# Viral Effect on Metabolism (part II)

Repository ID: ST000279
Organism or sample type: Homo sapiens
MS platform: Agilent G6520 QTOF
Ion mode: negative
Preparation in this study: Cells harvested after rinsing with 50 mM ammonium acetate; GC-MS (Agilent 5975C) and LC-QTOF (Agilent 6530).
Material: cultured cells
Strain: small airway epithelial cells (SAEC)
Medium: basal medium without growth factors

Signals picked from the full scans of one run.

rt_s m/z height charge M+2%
172 741.471 1.7e3 - -
172 1113.632 1.5e3 1 -
172 453.286 1.2e3 - -
172 534.352 1.1e3 - -
173 1087.619 1.9e3 1 -
173 715.470 1.2e3 - -
173 761.562 1.1e3 - -
174 530.322 3.1e3 1 -
174 806.432 2.0e3 - -
174 474.280 1.2e3 - -
174 532.331 1.2e3 - -
175 494.968 2.6e3 - -
175 473.282 2.2e3 - -
175 181.070 1.6e3 - -
175 439.083 1.5e3 - -
176 691.453 1.8e3 - -
176 597.142 1.2e3 - -
177 335.222 1.6e3 - -
177 557.333 1.6e3 - -
177 351.227 1.4e3 - -
177 194.986 1.3e3 - -
177 528.305 1.1e3 - -
178 513.307 2.3e3 1 -
178 504.306 1.9e3 - -
178 447.271 1.2e3 - -
179 822.422 2.6e3 1 -
179 444.972 2.4e3 - -
179 1117.662 1.8e3 1 -
179 723.346 1.7e3 1 -
179 291.102 1.4e3 - -
179 339.197 1.4e3 - -
179 183.011 1.2e3 - -
180 307.194 3.5e3 1 -
180 286.102 3.3e3 - -
180 217.029 3.3e3 - -
180 211.065 2.4e3 - -
180 679.321 2.0e3 1 -
180 804.414 2.0e3 1 -
180 202.054 1.5e3 - -
181 500.275 3.0e3 1 -
181 844.407 1.6e3 1 -
182 365.102 2.3e3 - -
182 121.030 2.0e3 - -
182 743.492 1.8e3 - -
182 368.975 1.6e3 - -
182 194.056 1.6e3 - -
182 143.034 1.5e3 - -
182 842.390 1.3e3 1 -
182 85.030 1.2e3 - -
183 485.277 2.4e3 - -
183 271.031 1.5e3 - -
183 1061.602 1.2e3 1 -
183 367.217 1.1e3 - -
184 344.981 1.8e3 - -
184 71.014 1.5e3 - -
185 330.980 3.1e3 - -
185 695.314 3.0e3 - -
185 476.278 3.0e3 1 -
185 693.467 2.1e3 1 -
185 739.339 1.4e3 - -
185 407.053 1.2e3 - -
186 641.246 1.7e3 - -
186 474.264 1.6e3 - -
187 130.993 2.7e3 - -
187 794.394 1.6e3 - -
187 621.279 1.5e3 - -
187 220.065 1.5e3 - -
187 161.044 1.4e3 - -
187 481.300 1.4e3 - -
187 291.099 1.3e3 - -
187 706.992 1.2e3 - -
188 403.133 2.6e3 - -
188 792.381 2.6e3 1 -
188 344.116 2.4e3 - -
188 101.024 1.9e3 - -
188 521.170 1.9e3 - -
188 424.115 1.7e3 - -
188 585.179 1.5e3 - -
188 1041.041 1.4e3 - -
188 351.093 1.3e3 - -
189 381.080 2.2e3 - -
189 461.044 1.8e3 - -
189 445.088 1.4e3 - -
189 395.389 1.2e3 - -
189 579.204 1.2e3 - -
192 608.271 3.2e3 1 -
192 543.153 1.9e3 - -
192 765.189 1.5e3 - -
193 430.978 1.5e3 - -
193 530.170 1.2e3 - -
194 499.143 1.9e3 - -
194 765.174 1.8e3 - -
195 444.972 1.6e3 - -
196 957.967 3.4e3 - -
196 339.199 2.9e3 - -
196 882.995 2.3e3 - -
196 293.179 2.3e3 - -
196 394.975 2.0e3 - -
196 867.004 1.7e3 - -
196 127.001 1.5e3 - -
196 727.992 1.3e3 - -
196 544.970 1.3e3 - -
196 421.046 1.3e3 - -
197 257.047 1.5e3 - -
197 165.021 1.4e3 - -
198 344.980 1.3e3 - -
198 708.217 1.2e3 - -
198 174.059 1.2e3 - -
199 363.324 2.1e3 - -
199 499.138 2.0e3 - -
199 759.150 1.4e3 - -
199 289.073 1.3e3 - -
200 403.133 3.4e3 - -
200 483.131 3.2e3 1 -
200 653.281 2.7e3 1 -
200 1091.286 1.2e3 1 -
201 339.325 3.0e3 - -
201 211.065 2.6e3 - -
201 424.113 1.9e3 - -
201 220.065 1.7e3 - -
201 763.165 1.5e3 - -
201 244.985 1.4e3 - -
201 406.108 1.4e3 - -
201 116.963 1.2e3 - -
201 183.018 1.2e3 - -
202 365.103 3.0e3 - -
202 383.064 1.9e3 - -
202 415.041 1.7e3 - -
202 749.171 1.7e3 - -
202 1047.323 1.4e3 1 -
203 180.991 3.5e3 - -
203 728.192 2.3e3 1 -
203 433.291 1.3e3 - -
204 439.083 2.4e3 1 -
204 1063.296 1.7e3 - -
204 398.121 1.3e3 - -
204 1086.282 1.2e3 1 -
205 297.152 3.3e3 1 -
205 639.267 1.2e3 - -
205 480.969 1.2e3 - -
205 1107.264 1.1e3 - -
206 380.975 1.8e3 - -
206 370.280 1.6e3 - -
206 262.073 1.4e3 - -
206 116.962 1.4e3 - -
206 135.971 1.3e3 - -
206 383.109 1.1e3 - -
206 531.167 1.1e3 - -
208 223.100 3.3e3 - -
208 521.170 2.3e3 - -
208 355.284 2.3e3 - -
208 366.108 1.9e3 - -
208 237.106 1.2e3 - -
209 313.238 2.0e3 - -
209 430.974 1.7e3 - -
209 565.215 1.4e3 - -
210 130.993 3.4e3 - -
210 476.162 2.7e3 - -
210 333.279 2.6e3 1 -
210 913.579 2.3e3 1 -
210 335.294 2.2e3 - -
210 181.069 1.7e3 - -
210 287.100 1.5e3 - -
210 344.983 1.3e3 - -
210 131.031 1.2e3 - -
211 915.593 1.9e3 1 -
211 723.182 1.7e3 - -
211 911.563 1.7e3 1 -
211 368.262 1.1e3 - -
211 262.076 1.1e3 - -
212 101.024 2.6e3 - -
212 194.988 1.5e3 - -
212 85.030 1.3e3 - -
212 138.020 1.1e3 - -
213 329.266 2.5e3 - -
213 909.545 2.1e3 1 -
213 325.278 1.6e3 - -
213 368.108 1.1e3 - -
214 891.582 3.1e3 1 -
214 211.070 2.7e3 - -
214 461.046 1.5e3 - -
215 873.573 2.7e3 1 54
215 871.561 1.9e3 1 -
215 474.207 1.6e3 - -
215 696.361 1.6e3 - -
216 170.080 2.2e3 - -
216 354.247 2.0e3 - -
216 381.245 1.3e3 - -
216 510.157 1.3e3 - -
216 237.092 1.1e3 - -
216 107.035 1.1e3 - -
217 429.302 1.4e3 - -
217 343.249 1.3e3 - -
217 248.056 1.3e3 - -
217 129.092 1.2e3 - -
217 400.200 1.1e3 - -
218 477.321 2.4e3 - -
218 881.515 1.8e3 1 -
218 647.362 1.5e3 - -
218 367.246 1.4e3 - -
218 543.157 1.3e3 - -
218 373.293 1.1e3 - -
218 400.103 1.1e3 - -
219 495.333 3.2e3 1 -
219 836.298 2.7e3 1 -
219 846.557 2.0e3 - -
219 222.134 1.2e3 - -
219 185.153 1.1e3 - -
220 670.347 3.3e3 1 -
220 212.087 3.0e3 - -
220 356.224 2.7e3 - -
220 544.965 1.5e3 - -
220 131.032 1.4e3 - -
220 508.297 1.4e3 - -
220 367.241 1.3e3 - -
220 287.102 1.3e3 - -
220 894.944 1.1e3 - -
221 398.117 1.4e3 - -
221 516.164 1.3e3 - -
221 403.304 1.2e3 - -
221 183.015 1.2e3 - -
221 368.113 1.1e3 - -
222 195.068 3.2e3 - -
222 171.102 2.6e3 - -
222 303.232 2.3e3 - -
222 537.182 1.3e3 - -
222 540.301 1.1e3 - -
223 821.545 3.3e3 1 -
223 855.499 1.8e3 1 -
223 530.160 1.6e3 1 -
223 623.363 1.6e3 - -
224 819.533 2.9e3 1 -
224 311.163 2.3e3 - -
224 413.123 1.4e3 - -
224 475.299 1.3e3 - -
225 356.173 3.3e3 - -
225 528.161 1.8e3 - -
225 329.235 1.7e3 - -
225 187.098 1.3e3 - -
226 366.112 2.1e3 - -
226 143.035 1.9e3 - -
226 369.112 1.2e3 - -
226 566.331 1.2e3 - -
228 726.371 3.1e3 1 -
228 507.330 1.4e3 - -
228 214.049 1.1e3 - -
229 793.518 3.2e3 1 -
229 293.180 2.0e3 - -
229 474.207 1.6e3 - -
229 258.242 1.3e3 - -
229 398.123 1.3e3 - -
229 243.067 1.2e3 - -
230 71.014 2.0e3 - -
230 482.177 1.2e3 - -
230 829.484 1.2e3 1 -
231 267.232 3.0e3 1 -
231 435.293 2.1e3 - -
231 611.262 1.6e3 - -
231 538.307 1.4e3 - -
231 210.074 1.3e3 - -
232 161.045 3.4e3 - -
232 394.291 1.6e3 - -
232 448.262 1.2e3 - -
232 382.242 1.1e3 - -
233 467.303 3.5e3 1 -
233 277.217 2.6e3 - -
233 781.482 1.6e3 1 -
233 382.237 1.3e3 - -
233 352.855 1.2e3 - -
234 251.201 2.7e3 - -
234 535.303 2.7e3 1 -
234 474.214 1.4e3 - -
234 532.134 1.3e3 - -
235 779.470 3.4e3 1 -
235 511.299 2.4e3 1 -
235 619.233 2.1e3 - -
235 274.052 1.5e3 - -
235 174.050 1.5e3 - -
235 598.341 1.5e3 1 -
235 538.311 1.2e3 1 -
236 423.099 1.4e3 - -
237 356.224 2.7e3 - -
237 533.285 1.9e3 - -
237 273.105 1.3e3 - -
237 570.316 1.1e3 - -
237 298.144 1.1e3 - -
238 211.065 3.5e3 - -
238 394.195 1.8e3 - -
239 132.997 1.6e3 - -
239 698.341 1.2e3 - -
239 214.052 1.1e3 - -
239 395.215 1.1e3 - -
240 518.131 2.6e3 - -
240 243.064 2.6e3 - -
240 851.404 2.3e3 1 -
240 327.288 2.0e3 - -
240 272.106 1.8e3 - -
240 237.088 1.2e3 - -
241 220.065 2.4e3 - -
241 394.192 2.1e3 - -
241 318.122 1.4e3 - -
241 447.274 1.3e3 - -
242 212.067 2.2e3 - -
242 388.815 1.3e3 - -
242 280.986 1.2e3 - -
242 474.210 1.1e3 - -
243 330.142 3.2e3 - -
243 381.082 2.9e3 - -
243 355.154 1.7e3 - -
243 257.136 1.1e3 - -
243 261.124 1.1e3 - -
244 202.054 2.9e3 - -
244 516.147 2.6e3 1 -
244 115.076 1.8e3 - -
244 357.184 1.6e3 - -
244 499.147 1.5e3 - -
245 483.271 3.0e3 1 -
245 70.067 2.0e3 - -
245 413.115 1.4e3 - -
245 274.053 1.4e3 - -
245 239.124 1.2e3 - -
246 494.174 1.3e3 - -
246 620.237 1.3e3 - -
246 397.154 1.2e3 - -
246 271.031 1.2e3 - -
247 315.253 2.5e3 - -
247 507.272 2.4e3 1 -
247 230.986 1.4e3 - -
248 323.258 3.5e3 1 -
249 346.129 3.0e3 - -
249 423.106 1.6e3 - -
249 201.036 1.5e3 - -
249 289.113 1.2e3 - -
249 494.164 1.1e3 - -
250 229.144 1.6e3 - -
250 635.208 1.4e3 - -
250 866.250 1.1e3 - -
251 337.239 3.4e3 - -
251 481.254 3.2e3 1 -
251 295.126 2.3e3 - -
251 262.073 1.9e3 - -
252 194.058 2.0e3 - -
252 290.037 1.9e3 - -
252 497.146 1.7e3 - -
252 420.137 1.5e3 - -
252 330.078 1.2e3 - -
252 386.817 1.2e3 - -
253 373.172 1.5e3 - -
254 213.186 3.3e3 1 -
254 270.216 1.9e3 - -
254 321.239 1.8e3 - -
254 642.376 1.7e3 - -
254 325.184 1.6e3 - -
254 311.217 1.2e3 - -
254 614.229 1.2e3 - -
254 235.046 1.1e3 - -
255 561.165 3.4e3 - -
255 619.229 2.8e3 - -
255 406.114 1.9e3 - -
255 438.319 1.3e3 - -
255 125.011 1.3e3 - -
256 503.159 2.1e3 - -
256 482.174 2.0e3 - -
257 291.102 2.1e3 - -
257 532.121 1.2e3 - -
257 410.186 1.2e3 - -
258 293.179 2.5e3 - -
258 205.054 2.4e3 - -
258 261.058 1.6e3 - -
258 250.022 1.2e3 - -
258 195.049 1.1e3 - -
259 613.221 3.5e3 - -
259 663.357 1.1e3 1 -
260 335.234 1.7e3 - -
260 562.168 1.5e3 - -
260 635.204 1.4e3 - -
261 439.320 1.6e3 - -
261 845.271 1.5e3 - -
261 836.262 1.2e3 - -
261 318.128 1.1e3 - -
263 295.227 2.3e3 - -
263 129.092 1.2e3 - -
264 839.262 1.8e3 - -
264 295.129 1.7e3 - -
264 473.186 1.2e3 - -
265 499.150 1.6e3 - -
266 235.181 2.5e3 - -
266 311.158 1.6e3 - -
266 181.060 1.2e3 - -
267 150.042 3.0e3 - -
267 293.180 2.5e3 - -
267 860.242 1.8e3 - -
267 197.154 1.2e3 - -
268 824.291 2.2e3 - -
268 267.158 1.5e3 - -
269 174.056 1.6e3 - -
269 287.104 1.3e3 - -
269 687.231 1.1e3 - -
270 691.210 3.2e3 - -
270 540.182 2.5e3 - -
